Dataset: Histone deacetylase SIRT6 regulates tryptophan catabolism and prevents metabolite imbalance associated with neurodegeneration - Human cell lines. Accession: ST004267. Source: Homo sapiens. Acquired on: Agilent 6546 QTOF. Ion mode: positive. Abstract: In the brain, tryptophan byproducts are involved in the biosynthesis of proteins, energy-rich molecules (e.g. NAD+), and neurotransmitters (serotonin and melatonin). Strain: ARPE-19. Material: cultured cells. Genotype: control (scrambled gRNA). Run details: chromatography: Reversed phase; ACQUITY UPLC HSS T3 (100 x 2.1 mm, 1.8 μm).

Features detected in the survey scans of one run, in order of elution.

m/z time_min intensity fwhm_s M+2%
164.920 2.43 2.5e4 31 -
707.161 2.43 2.5e4 5 -
278.117 2.43 2.0e4 8 -
713.989 2.43 1.6e4 6 -
141.016 2.45 1.1e5 6 -
189.123 2.45 9.7e4 6 -
303.006 2.45 9.2e4 4 -
211.053 2.45 7.5e4 8 -
324.988 2.45 7.3e4 4 -
225.085 2.45 6.8e4 6 -
108.042 2.45 5.2e4 5 -
338.055 2.45 4.6e4 5 -
396.014 2.45 4.6e4 5 -
713.956 2.45 2.5e4 5 -
283.070 2.45 2.4e4 50 -
244.935 2.45 2.4e4 5 -
207.079 2.45 2.2e4 5 -
691.974 2.45 2.1e4 5 -
346.061 2.45 1.9e4 16 -
735.939 2.45 1.8e4 5 -
211.105 2.45 1.4e4 5 -
210.115 2.45 1.4e4 14 -
184.980 2.47 8.8e4 6 -
242.938 2.47 7.8e4 6 -
220.956 2.47 6.5e4 5 -
172.097 2.47 4.3e4 5 -
151.096 2.47 4.3e4 5 -
189.052 2.47 3.7e4 5 -
300.896 2.47 2.6e4 6 -
222.953 2.47 2.3e4 5 -
258.912 2.47 1.8e4 5 -
678.940 2.47 1.7e4 5 -
302.894 2.47 1.6e4 6 -
221.095 2.49 7.8e4 6 -
384.089 2.49 7.5e4 5 -
351.023 2.49 5.0e4 6 -
289.049 2.49 4.4e4 6 -
307.063 2.49 3.2e4 5 -
192.024 2.49 2.4e4 51 -
406.071 2.49 2.2e4 5 -
